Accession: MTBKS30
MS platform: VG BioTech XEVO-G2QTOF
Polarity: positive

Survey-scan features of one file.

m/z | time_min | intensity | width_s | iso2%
225.196 | 0.94 | 1.5e3 | 3 | -
263.017 | 0.94 | 1.4e3 | 3 | -
111.044 | 0.94 | 1.2e3 | 3 | -
381.079 | 0.94 | 3.5e4 | 4 | -
490.176 | 0.94 | 1.7e3 | 1 | -
246.061 | 0.94 | 9.7e2 | 1 | -
261.037 | 0.95 | 3.1e3 | 3 | -
129.055 | 0.95 | 1.3e3 | 3 | -
147.064 | 0.95 | 1.2e3 | 1 | -
383.080 | 0.95 | 3.9e3 | 3 | -
193.071 | 0.95 | 2.9e3 | 3 | -
143.126 | 0.95 | 2.8e3 | 3 | -
279.049 | 0.95 | 1.3e3 | 1 | -
543.134 | 0.95 | 1.2e3 | 1 | -
127.039 | 0.95 | 5.3e3 | 3 | -
325.113 | 0.95 | 2.3e3 | 2 | -
85.029 | 0.95 | 1.9e3 | 3 | -
139.039 | 0.95 | 1.3e3 | 2 | -
145.050 | 0.95 | 2.6e3 | 3 | -
541.143 | 0.95 | 1.0e3 | 2 | -
179.045 | 0.95 | 1.0e3 | 1 | -
141.018 | 0.95 | 2.4e3 | 3 | -
132.138 | 0.95 | 2.3e3 | 3 | -
95.013 | 0.95 | 1.6e3 | 2 | -
130.122 | 0.95 | 1.6e3 | 3 | -
157.050 | 0.95 | 1.1e3 | 3 | -
84.081 | 0.95 | 1.0e3 | 3 | -
163.060 | 0.95 | 9.6e2 | 2 | -
142.122 | 0.95 | 2.5e4 | 3 | -
98.984 | 0.95 | 1.8e3 | 5 | -
396.035 | 0.95 | 1.1e3 | 3 | -
147.066 | 0.95 | 1.0e3 | 3 | -
279.045 | 0.96 | 1.1e3 | 1 | -
97.028 | 0.96 | 1.1e3 | 3 | -
128.107 | 0.96 | 6.0e3 | 3 | -
177.039 | 0.96 | 2.9e3 | 3 | -
495.017 | 0.96 | 1.5e3 | 1 | -
370.083 | 0.96 | 1.0e3 | 2 | -
837.129 | 0.96 | 1.4e3 | 2 | 11
198.149 | 0.97 | 1.7e3 | 5 | -
225.198 | 0.97 | 9.8e2 | 1 | -
495.016 | 0.97 | 1.3e3 | 3 | -
365.105 | 0.97 | 9.7e2 | 3 | -
233.062 | 0.97 | 1.1e3 | 1 | -
308.091 | 0.98 | 2.2e4 | 4 | -
179.048 | 0.98 | 3.2e3 | 3 | -
233.059 | 0.98 | 1.0e3 | 3 | -
118.086 | 0.98 | 2.0e3 | 3 | -
346.046 | 0.99 | 1.1e3 | 3 | -
310.090 | 0.99 | 1.6e3 | 4 | -
263.017 | 1.00 | 1.3e3 | 3 | -
198.150 | 1.04 | 9.5e2 | 3 | -
322.970 | 1.11 | 1.3e3 | 4 | -
321.963 | 1.11 | 1.3e3 | 5 | -
277.973 | 1.12 | 2.7e3 | 6 | -
205.952 | 1.12 | 1.0e3 | 2 | -
379.968 | 1.13 | 1.1e3 | 3 | -
335.978 | 1.15 | 2.6e3 | 4 | -
141.958 | 1.16 | 1.0e3 | 8 | -
177.039 | 1.17 | 1.0e3 | 3 | -
118.086 | 1.19 | 1.8e3 | 4 | -
291.952 | 1.21 | 1.4e3 | 19 | -
263.957 | 1.23 | 9.4e2 | 10 | -
201.956 | 1.27 | 1.7e3 | 21 | -
128.107 | 1.29 | 4.5e3 | 3 | -
132.138 | 1.29 | 1.2e3 | 3 | -
309.097 | 1.32 | 1.7e3 | 1 | -
133.032 | 1.32 | 1.0e3 | 4 | -
150.058 | 1.35 | 2.1e3 | 4 | -
309.094 | 1.39 | 4.6e3 | 5 | -
310.090 | 1.39 | 2.4e3 | 5 | -
308.092 | 1.40 | 3.4e4 | 6 | -
179.049 | 1.40 | 4.8e3 | 6 | -
233.060 | 1.40 | 1.8e3 | 5 | -
162.022 | 1.40 | 1.4e3 | 5 | -
437.974 | 1.48 | 8.7e3 | 10 | -
111.008 | 1.48 | 4.8e3 | 9 | -
140.006 | 1.48 | 1.0e3 | 5 | -
215.017 | 1.49 | 1.7e3 | 5 | -
393.984 | 1.49 | 1.2e4 | 10 | -
157.014 | 1.49 | 6.7e3 | 9 | -
175.024 | 1.49 | 3.1e3 | 8 | -
139.003 | 1.49 | 1.3e4 | 10 | -
438.981 | 1.49 | 4.2e3 | 9 | -
230.991 | 1.49 | 2.9e3 | 9 | -
129.019 | 1.50 | 1.9e4 | 11 | 2
147.029 | 1.50 | 4.4e3 | 9 | -
193.035 | 1.52 | 9.6e2 | 5 | -
308.092 | 1.62 | 1.0e3 | 4 | -
141.959 | 1.68 | 1.3e3 | 7 | -
251.140 | 1.75 | 1.3e3 | 2 | -
130.050 | 1.75 | 1.6e3 | 18 | -
198.149 | 1.76 | 2.0e3 | 3 | -
101.023 | 1.78 | 1.3e3 | 4 | -
165.055 | 1.78 | 1.3e3 | 3 | -
182.081 | 1.78 | 2.3e3 | 4 | -
242.139 | 1.81 | 1.0e3 | 3 | -
86.097 | 1.81 | 1.9e3 | 7 | -
121.065 | 1.82 | 2.7e3 | 4 | -
141.959 | 1.83 | 1.0e3 | 5 | -
268.105 | 1.86 | 1.7e3 | 3 | -
132.102 | 1.88 | 8.3e3 | 7 | -
269.151 | 1.92 | 1.1e3 | 3 | -
152.057 | 1.92 | 1.0e3 | 3 | -
200.165 | 1.93 | 2.4e3 | 4 | -
202.181 | 1.93 | 4.8e3 | 3 | -
325.142 | 1.97 | 1.1e3 | 2 | -
308.197 | 2.00 | 9.4e2 | 8 | -
203.082 | 2.02 | 9.6e2 | 3 | -
151.075 | 2.05 | 1.9e3 | 3 | -
251.138 | 2.11 | 1.2e3 | 2 | -
271.075 | 2.12 | 1.1e3 | 2 | -
271.074 | 2.13 | 1.3e3 | 2 | -
605.234 | 2.15 | 3.7e3 | 6 | -
374.108 | 2.15 | 1.2e3 | 2 | -
355.102 | 2.17 | 1.1e3 | 4 | -
163.039 | 2.17 | 4.0e3 | 5 | -
253.144 | 2.21 | 1.0e3 | 1 | -
251.139 | 2.22 | 5.4e4 | 3 | 2
249.123 | 2.22 | 9.5e2 | 3 | -
234.112 | 2.22 | 1.8e3 | 3 | -
120.080 | 2.28 | 1.9e4 | 3 | -
131.049 | 2.28 | 1.2e3 | 3 | -
166.086 | 2.28 | 3.0e4 | 3 | -
149.060 | 2.28 | 1.3e3 | 2 | -
605.234 | 2.37 | 1.6e3 | 3 | -
220.118 | 2.41 | 6.2e3 | 3 | -
250.130 | 2.43 | 1.3e3 | 3 | -
251.139 | 2.43 | 9.9e4 | 3 | 2
163.039 | 2.43 | 2.2e3 | 3 | -
250.132 | 2.43 | 1.2e3 | 1 | -
234.112 | 2.43 | 3.6e3 | 3 | -
249.124 | 2.43 | 1.7e3 | 3 | -
203.139 | 2.47 | 1.9e3 | 3 | -
605.234 | 2.47 | 2.3e3 | 4 | -
235.144 | 2.51 | 5.3e3 | 3 | -
130.966 | 2.51 | 1.1e3 | 13 | -
206.046 | 2.55 | 1.3e3 | 1 | -
206.044 | 2.56 | 1.3e3 | 3 | -
266.161 | 2.57 | 9.5e2 | 1 | -
158.961 | 2.57 | 2.7e3 | 74 | -
709.198 | 2.67 | 5.7e3 | 3 | -
517.133 | 2.67 | 1.3e3 | 3 | -
707.185 | 2.67 | 9.9e2 | 1 | -
355.102 | 2.67 | 2.3e3 | 4 | 5
515.118 | 2.67 | 2.3e3 | 3 | -
710.202 | 2.67 | 2.1e3 | 3 | -
265.155 | 2.69 | 3.2e4 | 3 | -
177.054 | 2.69 | 3.3e3 | 3 | -
163.039 | 2.69 | 1.8e3 | 5 | -
235.144 | 2.70 | 1.7e3 | 3 | -
515.115 | 2.71 | 1.0e3 | 2 | -
287.116 | 2.75 | 3.0e3 | 3 | -
289.113 | 2.75 | 1.1e3 | 2 | -
709.195 | 2.78 | 2.0e3 | 1 | -
265.153 | 2.78 | 1.1e3 | 2 | -
189.074 | 2.80 | 1.5e3 | 2 | -
188.070 | 2.81 | 1.2e4 | 3 | -
205.097 | 2.81 | 5.7e3 | 3 | -
709.198 | 2.87 | 8.1e3 | 5 | -
515.126 | 2.87 | 1.2e3 | 1 | -
266.156 | 2.88 | 2.2e3 | 1 | -
242.139 | 2.88 | 1.8e3 | 3 | -
515.119 | 2.88 | 1.7e3 | 3 | -
691.200 | 2.88 | 1.3e3 | 1 | -
265.155 | 2.89 | 1.7e4 | 3 | -
691.189 | 2.89 | 1.8e3 | 5 | -
177.054 | 2.89 | 1.4e3 | 3 | -
708.187 | 2.89 | 1.1e3 | 3 | -
266.158 | 2.89 | 3.0e3 | 3 | -
594.253 | 2.90 | 1.0e3 | 2 | -
707.183 | 2.90 | 2.0e3 | 5 | -
515.113 | 2.90 | 1.2e3 | 1 | -
515.121 | 2.91 | 1.2e3 | 1 | -
628.168 | 2.92 | 1.3e3 | 1 | -
627.157 | 2.94 | 9.3e3 | 3 | -
465.103 | 2.94 | 1.8e3 | 3 | -
355.102 | 2.98 | 1.3e3 | 3 | -
594.257 | 3.00 | 1.2e3 | 2 | -
130.158 | 3.03 | 1.0e3 | 3 | -
235.075 | 3.03 | 1.4e3 | 4 | -
190.050 | 3.06 | 1.2e3 | 3 | -
728.173 | 3.07 | 1.1e3 | 4 | -
394.063 | 3.07 | 1.1e3 | 1 | -
762.107 | 3.07 | 1.2e3 | 3 | -
736.658 | 3.08 | 1.8e3 | 3 | -
354.088 | 3.08 | 1.1e3 | 3 | -
393.058 | 3.08 | 7.1e3 | 5 | -
337.092 | 3.08 | 2.3e3 | 3 | -
181.049 | 3.08 | 2.3e3 | 4 | -
145.028 | 3.08 | 1.7e3 | 4 | -
707.184 | 3.08 | 1.4e3 | 2 | -
163.039 | 3.08 | 2.1e5 | 4 | 1
559.110 | 3.08 | 1.9e4 | 3 | -
1117.209 | 3.08 | 1.9e3 | 3 | 16
355.102 | 3.09 | 8.9e4 | 4 | -
400.160 | 3.09 | 2.0e3 | 4 | -
763.115 | 3.09 | 2.0e3 | 3 | -
736.157 | 3.09 | 2.4e3 | 3 | -
558.110 | 3.09 | 1.8e3 | 3 | -
913.204 | 3.09 | 1.2e3 | 3 | -
394.061 | 3.10 | 1.4e3 | 4 | -
1116.202 | 3.10 | 1.6e3 | 4 | -
561.110 | 3.10 | 9.3e2 | 4 | -
353.087 | 3.10 | 4.9e3 | 6 | -
601.084 | 3.10 | 1.0e3 | 5 | -
179.034 | 3.10 | 9.9e2 | 4 | -
707.181 | 3.11 | 1.0e3 | 1 | -
762.113 | 3.11 | 9.3e2 | 3 | -
1117.194 | 3.11 | 9.4e2 | 1 | -
551.122 | 3.11 | 1.0e3 | 4 | -
219.149 | 3.12 | 1.6e3 | 3 | -
354.092 | 3.12 | 1.4e3 | 7 | -
474.259 | 3.12 | 1.1e3 | 3 | -
217.155 | 3.15 | 2.1e3 | 3 | -
165.054 | 3.16 | 1.5e3 | 4 | -
147.044 | 3.16 | 1.7e3 | 4 | -
594.258 | 3.21 | 9.6e2 | 3 | -
472.245 | 3.23 | 7.8e3 | 3 | -
130.966 | 3.24 | 9.3e2 | 4 | -
217.155 | 3.25 | 4.7e3 | 1 | -
217.155 | 3.26 | 4.9e3 | 3 | -
200.128 | 3.26 | 1.0e3 | 2 | -
217.151 | 3.29 | 9.4e2 | 1 | -
293.117 | 3.30 | 2.1e3 | 3 | -
158.961 | 3.34 | 2.0e3 | 15 | -
207.065 | 3.34 | 1.9e3 | 2 | -
195.065 | 3.35 | 1.1e3 | 2 | -
177.054 | 3.35 | 1.6e3 | 3 | -
449.042 | 3.39 | 1.7e3 | 4 | -
356.106 | 3.39 | 1.3e3 | 3 | -
181.050 | 3.40 | 1.6e3 | 3 | -
470.228 | 3.40 | 1.1e3 | 3 | -
370.114 | 3.40 | 1.6e3 | 3 | -
163.039 | 3.40 | 5.2e4 | 3 | -
355.103 | 3.40 | 7.0e3 | 3 | -
393.058 | 3.40 | 3.4e3 | 3 | -
762.111 | 3.40 | 9.8e2 | 3 | -
179.034 | 3.40 | 7.1e3 | 3 | -
391.043 | 3.40 | 3.2e3 | 3 | -
193.071 | 3.40 | 1.7e3 | 3 | -
559.111 | 3.40 | 1.1e3 | 2 | -
164.043 | 3.40 | 5.4e3 | 3 | -
353.088 | 3.40 | 5.3e3 | 3 | -
240.160 | 3.45 | 3.8e4 | 3 | -
189.128 | 3.47 | 9.4e2 | 2 | -
207.138 | 3.47 | 5.4e3 | 3 | -
226.147 | 3.48 | 1.2e3 | 2 | -
226.145 | 3.48 | 1.3e3 | 2 | -
208.142 | 3.48 | 9.8e2 | 3 | -
233.085 | 3.51 | 1.7e3 | 3 | -
147.044 | 3.52 | 5.3e3 | 3 | 2
339.108 | 3.52 | 1.8e3 | 3 | -
158.961 | 3.53 | 2.1e3 | 40 | -
235.181 | 3.54 | 4.6e4 | 3 | 2
609.166 | 3.54 | 1.0e3 | 3 | -
627.181 | 3.55 | 1.1e3 | 2 | 16
627.169 | 3.55 | 9.4e2 | 2 | -
224.164 | 3.63 | 1.2e3 | 3 | -
210.149 | 3.68 | 1.7e3 | 4 | -
177.054 | 3.70 | 1.6e3 | 3 | -
932.243 | 3.71 | 6.6e3 | 4 | -
219.149 | 3.71 | 1.9e3 | 2 | -
934.243 | 3.72 | 1.6e3 | 2 | -
918.248 | 3.74 | 1.2e3 | 3 | -
916.248 | 3.75 | 4.7e3 | 4 | -
933.261 | 3.75 | 6.7e3 | 5 | 15
280.122 | 3.75 | 1.6e3 | 3 | -
225.168 | 3.78 | 2.2e3 | 3 | -
224.165 | 3.79 | 1.4e4 | 3 | -
147.044 | 3.80 | 8.3e3 | 3 | -
932.238 | 3.80 | 1.1e3 | 2 | -
377.063 | 3.81 | 1.1e3 | 2 | -
934.271 | 3.81 | 1.3e3 | 1 | -
650.229 | 3.84 | 1.9e3 | 2 | 14
225.149 | 3.86 | 9.7e2 | 3 | -
648.213 | 3.89 | 1.4e3 | 2 | 21
303.050 | 3.91 | 4.8e3 | 3 | -
465.103 | 3.91 | 3.4e3 | 3 | -
177.054 | 3.91 | 1.1e3 | 3 | -
611.163 | 3.92 | 1.1e4 | 3 | -
304.055 | 3.92 | 9.9e2 | 2 | -
628.178 | 3.93 | 1.1e3 | 3 | -
627.176 | 3.93 | 2.9e3 | 3 | -
947.284 | 3.97 | 1.2e3 | 3 | -
581.153 | 4.01 | 1.1e3 | 2 | -
182.190 | 4.06 | 1.5e3 | 3 | -
465.103 | 4.08 | 3.1e4 | 3 | -
301.035 | 4.08 | 1.2e3 | 2 | -
303.050 | 4.09 | 5.7e4 | 3 | -
467.105 | 4.09 | 1.2e3 | 2 | -
288.057 | 4.11 | 1.1e3 | 3 | -
897.207 | 4.12 | 2.5e3 | 2 | -
287.055 | 4.12 | 6.2e3 | 3 | -
449.107 | 4.12 | 8.6e4 | 3 | 5
448.099 | 4.12 | 9.8e2 | 1 | -
595.172 | 4.21 | 9.9e2 | 2 | -
551.103 | 4.25 | 3.8e3 | 3 | -
888.530 | 4.27 | 2.3e3 | 2 | -
596.416 | 4.27 | 1.2e3 | 3 | -
434.363 | 4.28 | 1.4e3 | 3 | -
209.153 | 4.29 | 3.4e3 | 3 | -
610.167 | 4.30 | 2.4e3 | 3 | -
254.153 | 4.30 | 1.7e3 | 3 | -
627.175 | 4.30 | 8.8e3 | 3 | -
529.207 | 4.30 | 2.2e3 | 3 | -
236.143 | 4.30 | 1.2e3 | 2 | -
609.164 | 4.30 | 7.3e3 | 4 | -
629.176 | 4.31 | 1.1e3 | 2 | -
133.101 | 4.37 | 1.6e3 | 3 | -
434.363 | 4.38 | 1.1e4 | 3 | 6
191.143 | 4.38 | 3.2e3 | 3 | -
596.414 | 4.38 | 1.2e3 | 1 | -
758.469 | 4.38 | 1.2e4 | 3 | -
287.055 | 4.38 | 2.3e3 | 3 | -
648.213 | 4.43 | 4.0e3 | 3 | -
317.066 | 4.43 | 1.8e3 | 3 | -
209.154 | 4.44 | 2.0e3 | 3 | -
649.214 | 4.44 | 1.3e3 | 3 | -
834.276 | 4.45 | 4.7e3 | 4 | -
755.424 | 4.46 | 2.1e3 | 1 | -
917.474 | 4.47 | 2.4e4 | 3 | -
593.370 | 4.47 | 1.8e4 | 3 | -
404.670 | 4.47 | 1.1e3 | 2 | -
755.424 | 4.48 | 1.7e3 | 1 | -
433.113 | 4.50 | 6.2e3 | 3 | -
742.475 | 4.50 | 2.1e3 | 3 | -
596.415 | 4.50 | 1.3e3 | 1 | 13
630.202 | 4.51 | 4.1e3 | 3 | -
434.117 | 4.51 | 1.5e3 | 3 | -
648.212 | 4.51 | 6.7e3 | 3 | 13
636.248 | 4.52 | 3.0e3 | 3 | -
133.101 | 4.53 | 2.4e3 | 3 | -
191.143 | 4.53 | 4.6e3 | 3 | -
137.096 | 4.53 | 1.3e3 | 3 | -
409.162 | 4.54 | 1.6e3 | 2 | -
597.391 | 4.54 | 2.1e3 | 3 | -
406.180 | 4.54 | 1.1e3 | 3 | -
922.481 | 4.54 | 1.0e3 | 1 | -
757.437 | 4.54 | 3.0e3 | 3 | -
209.154 | 4.54 | 1.4e3 | 3 | -
595.385 | 4.54 | 2.7e4 | 3 | -
917.471 | 4.54 | 9.9e2 | 2 | -
919.489 | 4.55 | 4.1e4 | 3 | 15
405.677 | 4.55 | 1.2e3 | 3 | -
758.440 | 4.55 | 1.5e3 | 3 | -
922.499 | 4.55 | 1.5e3 | 2 | -
834.275 | 4.58 | 2.9e3 | 3 | -
463.123 | 4.59 | 3.0e3 | 3 | -
835.278 | 4.59 | 1.3e3 | 2 | -
596.385 | 4.61 | 1.3e3 | 1 | -
777.256 | 4.65 | 1.4e3 | 3 | 14
630.203 | 4.66 | 3.4e3 | 2 | -
649.218 | 4.66 | 1.8e3 | 4 | -
650.224 | 4.66 | 1.7e3 | 2 | -
632.218 | 4.66 | 6.6e3 | 4 | -
648.213 | 4.67 | 5.4e3 | 2 | -
449.110 | 4.67 | 1.3e3 | 3 | -
633.222 | 4.67 | 2.3e3 | 4 | -
631.209 | 4.67 | 9.9e2 | 2 | -
595.393 | 4.67 | 9.8e2 | 3 | -
835.277 | 4.71 | 9.5e2 | 3 | -
834.277 | 4.72 | 2.4e3 | 4 | -
819.287 | 4.72 | 9.5e2 | 1 | -
835.283 | 4.73 | 1.2e3 | 1 | -
630.202 | 4.75 | 1.5e3 | 3 | -
632.217 | 4.76 | 1.1e3 | 2 | -
818.280 | 4.78 | 5.5e3 | 4 | 17
648.212 | 4.79 | 7.3e3 | 3 | -
111.020 | 4.79 | 1.0e3 | 21 | -
649.215 | 4.79 | 2.7e3 | 3 | -
662.248 | 4.80 | 9.3e2 | 1 | -
777.257 | 4.80 | 1.2e3 | 2 | -
650.212 | 4.80 | 9.5e2 | 2 | -
761.261 | 4.81 | 1.3e3 | 3 | -
834.276 | 4.82 | 3.3e3 | 3 | 19
818.290 | 4.85 | 2.0e3 | 0 | -
818.278 | 4.86 | 1.9e3 | 2 | -
648.213 | 4.88 | 3.3e3 | 3 | 11
432.345 | 4.88 | 1.2e3 | 0 | -
777.257 | 4.89 | 1.5e3 | 3 | -
756.454 | 4.90 | 2.4e3 | 2 | -
432.348 | 4.90 | 2.9e3 | 3 | -
511.197 | 4.92 | 2.2e3 | 4 | -
609.165 | 4.93 | 1.7e3 | 3 | -
621.257 | 4.96 | 1.2e3 | 3 | -
620.252 | 4.97 | 3.4e3 | 3 | -
741.441 | 4.98 | 2.8e3 | 4 | -
1035.534 | 4.99 | 1.6e3 | 3 | -
901.479 | 5.01 | 1.4e3 | 3 | -
579.390 | 5.06 | 3.4e3 | 3 | -
903.495 | 5.06 | 6.7e3 | 3 | 14
592.295 | 5.07 | 6.5e3 | 3 | -
609.150 | 5.08 | 1.4e3 | 5 | -
625.160 | 5.09 | 5.6e3 | 4 | 12
527.192 | 5.10 | 6.6e3 | 4 | -
749.296 | 5.10 | 9.8e2 | 2 | 14
562.409 | 5.10 | 9.9e2 | 2 | -
497.218 | 5.11 | 2.4e3 | 3 | -
749.304 | 5.11 | 1.0e3 | 1 | -
